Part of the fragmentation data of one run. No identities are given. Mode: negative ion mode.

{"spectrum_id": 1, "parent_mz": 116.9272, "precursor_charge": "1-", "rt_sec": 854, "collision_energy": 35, "mz": [59.0124, 60.9917, 72.9684, 73.0281, 74.9922, 80.8756, 81.9397, 88.9874, 99.9244, 116.9272], "int": [2, 18, 6, 8, 2, 1, 1, 1, 18, 100]}

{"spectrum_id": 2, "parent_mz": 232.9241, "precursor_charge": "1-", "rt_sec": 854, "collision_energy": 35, "mz": [83.0489, 214.9129, 232.9241], "int": [7, 100, 77]}

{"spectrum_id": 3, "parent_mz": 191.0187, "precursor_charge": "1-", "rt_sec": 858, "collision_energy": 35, "mz": [56.9743, 57.0333, 71.0126, 85.0281, 87.0074, 88.0108, 90.9702, 111.0074, 112.0109, 129.0177, 149.9420, 150.9574, 164.9385, 191.0179], "int": [4, 5, 8, 32, 85, 6, 5, 100, 20, 8, 4, 4, 19, 7]}

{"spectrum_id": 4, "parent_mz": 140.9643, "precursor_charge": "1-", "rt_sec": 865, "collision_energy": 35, "mz": [74.9924, 75.9933], "int": [100, 6]}

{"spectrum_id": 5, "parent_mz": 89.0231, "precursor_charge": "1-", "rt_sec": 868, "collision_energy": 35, "mz": [59.0125, 72.9915, 74.9894, 75.9610], "int": [14, 8, 100, 11]}

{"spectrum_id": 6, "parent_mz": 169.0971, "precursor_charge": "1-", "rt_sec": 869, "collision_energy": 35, "mz": [78.9577, 79.0486, 125.0960, 150.9372, 169.0970], "int": [12, 10, 12, 17, 100]}

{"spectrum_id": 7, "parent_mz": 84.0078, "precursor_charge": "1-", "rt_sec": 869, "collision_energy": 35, "mz": [61.7088, 67.5902], "int": [100, 94]}

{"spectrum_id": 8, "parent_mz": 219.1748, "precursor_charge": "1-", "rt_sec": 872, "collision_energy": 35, "mz": [78.9576, 219.1748], "int": [1, 100]}

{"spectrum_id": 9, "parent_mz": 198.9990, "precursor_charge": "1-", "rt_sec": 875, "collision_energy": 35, "mz": [58.9925, 68.9943, 128.9955, 146.9862, 154.9592], "int": [20, 24, 100, 15, 8]}

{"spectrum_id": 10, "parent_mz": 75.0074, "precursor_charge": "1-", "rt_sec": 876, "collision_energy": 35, "mz": [69.9820, 72.9918, 75.0074], "int": [3, 5, 100]}

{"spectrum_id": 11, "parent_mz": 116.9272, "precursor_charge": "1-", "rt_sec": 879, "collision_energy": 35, "mz": [59.0125, 60.9917, 72.9684, 73.0282, 74.9923, 90.9701, 99.9244, 116.9272], "int": [1, 15, 7, 6, 3, 1, 17, 100]}

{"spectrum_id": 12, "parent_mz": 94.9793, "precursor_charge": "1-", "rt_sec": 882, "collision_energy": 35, "mz": [76.9686, 94.9792], "int": [100, 61]}

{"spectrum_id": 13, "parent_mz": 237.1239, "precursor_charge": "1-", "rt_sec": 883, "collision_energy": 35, "mz": [61.9870, 69.0105, 78.9576, 166.0531, 193.1334, 218.9096, 237.1239], "int": [4, 2, 5, 14, 17, 4, 100]}

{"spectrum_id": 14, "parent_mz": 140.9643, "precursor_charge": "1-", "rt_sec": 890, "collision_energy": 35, "mz": [74.9924, 75.9934], "int": [100, 5]}

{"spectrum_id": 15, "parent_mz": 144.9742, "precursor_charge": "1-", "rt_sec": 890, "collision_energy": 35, "mz": [56.9945, 60.9917, 83.0491, 100.9382, 100.9841, 101.0597], "int": [100, 12, 7, 4, 15, 11]}

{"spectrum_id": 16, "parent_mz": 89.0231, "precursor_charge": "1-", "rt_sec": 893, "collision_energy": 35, "mz": [59.0125, 73.0098, 85.0779, 89.0231], "int": [2, 2, 2, 100]}

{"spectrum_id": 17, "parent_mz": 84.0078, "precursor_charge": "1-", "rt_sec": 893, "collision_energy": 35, "mz": [57.9198, 77.3737, 80.3730], "int": [85, 97, 100]}

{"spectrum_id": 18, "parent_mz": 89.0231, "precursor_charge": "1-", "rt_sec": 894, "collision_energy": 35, "mz": [56.9076, 59.0124, 74.9894, 75.9610, 82.9746], "int": [6, 25, 100, 12, 7]}

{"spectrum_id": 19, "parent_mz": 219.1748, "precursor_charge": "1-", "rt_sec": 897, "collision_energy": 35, "mz": [78.9576, 219.1748], "int": [1, 100]}

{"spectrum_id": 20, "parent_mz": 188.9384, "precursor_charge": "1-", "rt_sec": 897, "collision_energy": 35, "mz": [56.9944, 59.9839, 102.0547, 114.9636, 148.9608, 162.9589, 188.9384], "int": [56, 15, 3, 16, 19, 3, 100]}

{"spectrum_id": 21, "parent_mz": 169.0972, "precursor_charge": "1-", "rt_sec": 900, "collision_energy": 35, "mz": [50.9913, 71.0126, 82.0285, 125.0956, 150.9369, 169.0971], "int": [5, 8, 6, 10, 9, 100]}

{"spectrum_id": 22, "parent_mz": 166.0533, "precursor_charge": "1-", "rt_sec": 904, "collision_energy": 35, "mz": [60.9917, 68.9944, 79.9559, 80.9638, 122.9662, 140.9765, 166.0531], "int": [3, 11, 36, 4, 7, 4, 100]}

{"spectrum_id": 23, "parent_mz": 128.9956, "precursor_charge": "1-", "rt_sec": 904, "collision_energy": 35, "mz": [58.9925, 68.9944, 85.0281, 128.9956], "int": [80, 68, 8, 100]}

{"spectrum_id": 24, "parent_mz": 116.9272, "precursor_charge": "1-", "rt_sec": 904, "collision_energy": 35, "mz": [59.0126, 60.9918, 72.9683, 73.0282, 74.9922, 90.9697, 99.9244, 116.9272], "int": [1, 26, 10, 9, 4, 2, 19, 100]}

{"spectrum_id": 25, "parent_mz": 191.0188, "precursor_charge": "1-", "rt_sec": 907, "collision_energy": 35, "mz": [85.0280, 87.0074, 90.9701, 111.0075, 112.0109, 142.1161, 150.9588, 164.9384, 168.9598, 171.2181], "int": [40, 100, 9, 96, 20, 8, 8, 31, 12, 6]}

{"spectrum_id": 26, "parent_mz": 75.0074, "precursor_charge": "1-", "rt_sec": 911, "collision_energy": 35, "mz": [69.4295, 72.9916, 75.0074], "int": [3, 5, 100]}

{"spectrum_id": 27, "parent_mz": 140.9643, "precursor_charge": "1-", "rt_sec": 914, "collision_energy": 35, "mz": [56.9944, 74.9924, 75.9932], "int": [4, 100, 6]}

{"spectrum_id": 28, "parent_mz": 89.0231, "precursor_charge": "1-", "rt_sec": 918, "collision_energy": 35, "mz": [59.0124, 62.7275, 66.5357, 71.5334, 74.9893, 75.9608, 78.1385], "int": [19, 6, 5, 6, 100, 14, 6]}

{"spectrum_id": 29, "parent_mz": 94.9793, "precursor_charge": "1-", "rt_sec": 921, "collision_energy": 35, "mz": [76.9686, 94.9792], "int": [100, 63]}

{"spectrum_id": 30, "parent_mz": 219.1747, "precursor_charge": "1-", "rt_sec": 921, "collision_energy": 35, "mz": [219.1180, 219.1747, 219.2119, 219.2167, 219.2588], "int": [1, 100, 1, 1, 1]}

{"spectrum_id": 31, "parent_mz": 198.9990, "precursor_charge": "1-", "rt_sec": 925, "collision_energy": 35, "mz": [58.9925, 68.9943, 128.9955, 146.9863, 154.9586], "int": [21, 25, 100, 14, 12]}

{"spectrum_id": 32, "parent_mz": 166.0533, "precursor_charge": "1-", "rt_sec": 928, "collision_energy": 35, "mz": [60.9917, 68.9944, 79.9559, 80.9637, 122.9662, 140.9769, 166.0531], "int": [3, 13, 40, 3, 11, 4, 100]}

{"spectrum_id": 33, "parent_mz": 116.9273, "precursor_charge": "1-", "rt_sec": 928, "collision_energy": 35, "mz": [60.9917, 72.9684, 73.0281, 74.9925, 90.9702, 99.9244, 100.9247, 116.9272], "int": [24, 8, 9, 3, 2, 17, 1, 100]}

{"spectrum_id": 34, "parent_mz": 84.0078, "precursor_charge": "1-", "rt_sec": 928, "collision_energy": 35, "mz": [56.2482], "int": [100]}

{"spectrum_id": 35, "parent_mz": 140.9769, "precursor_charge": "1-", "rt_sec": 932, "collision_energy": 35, "mz": [74.9924, 75.9932], "int": [100, 6]}

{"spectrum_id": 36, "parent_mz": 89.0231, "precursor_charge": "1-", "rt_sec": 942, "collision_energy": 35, "mz": [55.0405, 71.0124, 89.0231], "int": [2, 4, 100]}

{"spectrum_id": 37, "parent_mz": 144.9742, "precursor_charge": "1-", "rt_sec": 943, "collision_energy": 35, "mz": [56.9944, 60.9917, 83.0488, 99.0415, 100.9841, 101.0594], "int": [100, 13, 6, 7, 21, 9]}

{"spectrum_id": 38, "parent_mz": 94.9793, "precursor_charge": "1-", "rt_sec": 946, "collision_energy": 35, "mz": [76.9686, 94.9792], "int": [100, 67]}

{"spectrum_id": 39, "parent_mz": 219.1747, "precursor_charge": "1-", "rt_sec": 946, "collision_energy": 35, "mz": [219.0902, 219.1301, 219.1748, 219.2093, 219.2496, 219.2704], "int": [1, 1, 100, 2, 1, 1]}

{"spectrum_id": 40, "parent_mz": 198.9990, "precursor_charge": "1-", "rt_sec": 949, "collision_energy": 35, "mz": [58.9925, 68.9944, 128.9955, 146.9862, 154.9586], "int": [23, 26, 100, 13, 8]}

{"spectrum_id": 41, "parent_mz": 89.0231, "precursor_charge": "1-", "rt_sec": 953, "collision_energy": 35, "mz": [59.0125, 72.9917, 74.9894, 75.9609], "int": [23, 11, 100, 6]}

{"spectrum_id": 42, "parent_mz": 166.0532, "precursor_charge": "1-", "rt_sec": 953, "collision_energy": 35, "mz": [56.9945, 60.9917, 68.9944, 79.9559, 80.9639, 122.9662, 140.9768, 166.0531], "int": [2, 6, 15, 36, 3, 21, 12, 100]}

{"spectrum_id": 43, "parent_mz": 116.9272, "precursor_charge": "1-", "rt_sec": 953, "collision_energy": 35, "mz": [60.9917, 72.9684, 73.0281, 74.9922, 90.9699, 99.9244, 116.9272], "int": [37, 16, 12, 2, 2, 17, 100]}

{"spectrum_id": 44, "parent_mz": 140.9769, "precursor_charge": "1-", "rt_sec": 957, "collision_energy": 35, "mz": [56.9944, 74.9924, 75.9933], "int": [5, 100, 9]}

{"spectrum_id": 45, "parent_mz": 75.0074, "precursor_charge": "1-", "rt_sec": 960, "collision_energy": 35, "mz": [54.2028, 54.5418, 56.7257, 57.4382, 60.7341, 69.2352, 72.9916, 73.0280, 75.0074], "int": [3, 3, 3, 3, 3, 3, 4, 7, 100]}

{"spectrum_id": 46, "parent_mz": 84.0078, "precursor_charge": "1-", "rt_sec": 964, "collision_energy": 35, "mz": [53.1675, 59.2582, 63.3455, 64.4516], "int": [100, 90, 94, 100]}

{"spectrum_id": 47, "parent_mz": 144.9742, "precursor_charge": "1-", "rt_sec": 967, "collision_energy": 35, "mz": [56.9944, 60.9917, 83.0488, 100.9842], "int": [100, 13, 4, 22]}

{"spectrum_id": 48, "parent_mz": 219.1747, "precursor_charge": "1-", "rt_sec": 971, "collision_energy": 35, "mz": [78.9576, 219.1747], "int": [1, 100]}

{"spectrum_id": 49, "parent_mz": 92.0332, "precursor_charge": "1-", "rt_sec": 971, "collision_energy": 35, "mz": [52.8071, 54.3063, 58.1699, 63.4815, 73.0101, 92.0331], "int": [6, 7, 6, 6, 16, 100]}

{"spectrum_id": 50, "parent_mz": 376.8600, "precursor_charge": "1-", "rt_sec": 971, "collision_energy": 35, "mz": [60.9917, 106.9265, 108.0640, 166.0543, 336.8677, 376.8608], "int": [99, 33, 33, 38, 62, 100]}

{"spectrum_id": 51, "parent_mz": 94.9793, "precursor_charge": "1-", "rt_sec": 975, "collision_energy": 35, "mz": [76.9686, 94.9792], "int": [100, 65]}

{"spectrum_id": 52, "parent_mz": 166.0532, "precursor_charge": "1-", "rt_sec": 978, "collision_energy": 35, "mz": [56.9944, 60.9917, 68.9944, 79.9559, 80.9637, 122.9662, 140.9768, 166.0531], "int": [4, 14, 18, 35, 3, 40, 24, 100]}

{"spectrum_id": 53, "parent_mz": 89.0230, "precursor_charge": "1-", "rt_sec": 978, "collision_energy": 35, "mz": [58.7773, 73.0100, 76.5071, 89.0230], "int": [3, 2, 2, 100]}

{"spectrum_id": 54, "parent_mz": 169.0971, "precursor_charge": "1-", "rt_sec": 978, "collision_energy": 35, "mz": [71.0123, 108.9290, 125.0960, 169.0973], "int": [9, 8, 11, 100]}

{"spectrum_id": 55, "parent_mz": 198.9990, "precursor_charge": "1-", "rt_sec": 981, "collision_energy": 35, "mz": [58.9925, 68.9944, 128.9955, 146.9863], "int": [23, 28, 100, 14]}

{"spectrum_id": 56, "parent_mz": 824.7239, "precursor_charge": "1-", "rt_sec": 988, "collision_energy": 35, "mz": [166.0535, 188.9398, 224.0011, 249.1439, 282.9204, 400.8695, 506.8319, 612.7965, 718.7656], "int": [31, 31, 25, 28, 28, 37, 74, 100, 43]}

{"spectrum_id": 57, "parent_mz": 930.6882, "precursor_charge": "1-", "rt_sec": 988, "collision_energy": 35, "mz": [68.0899, 307.1798, 423.4222, 612.7994, 663.2512, 718.7574, 824.7258, 858.2191], "int": [20, 29, 25, 49, 27, 100, 32, 26]}

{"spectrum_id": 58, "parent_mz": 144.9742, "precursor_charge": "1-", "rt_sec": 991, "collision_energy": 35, "mz": [56.9944, 60.9917, 100.9842], "int": [100, 14, 19]}

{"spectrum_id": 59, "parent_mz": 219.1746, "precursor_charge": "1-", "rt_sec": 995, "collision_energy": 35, "mz": [219.0811, 219.1182, 219.1402, 219.1747, 219.2195, 219.2565], "int": [1, 1, 1, 100, 2, 1]}

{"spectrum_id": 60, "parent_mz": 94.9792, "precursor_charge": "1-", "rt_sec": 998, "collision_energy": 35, "mz": [76.9686, 94.9792], "int": [100, 64]}

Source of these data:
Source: Mus musculus
Instrument: Thermo Q Exactive Orbitrap
Preparation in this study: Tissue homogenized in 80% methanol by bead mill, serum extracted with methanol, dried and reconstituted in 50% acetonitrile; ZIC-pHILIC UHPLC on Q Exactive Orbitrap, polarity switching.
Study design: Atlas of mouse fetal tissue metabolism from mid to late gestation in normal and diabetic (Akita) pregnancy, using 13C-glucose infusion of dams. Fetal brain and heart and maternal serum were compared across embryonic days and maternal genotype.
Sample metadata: health: normal pregnancy (euglycemic); genotype: wild type dam; time: embryonic day 15; material: fetal brain; treatment: 13C-glucose infusion of dam for 3 hours
Study: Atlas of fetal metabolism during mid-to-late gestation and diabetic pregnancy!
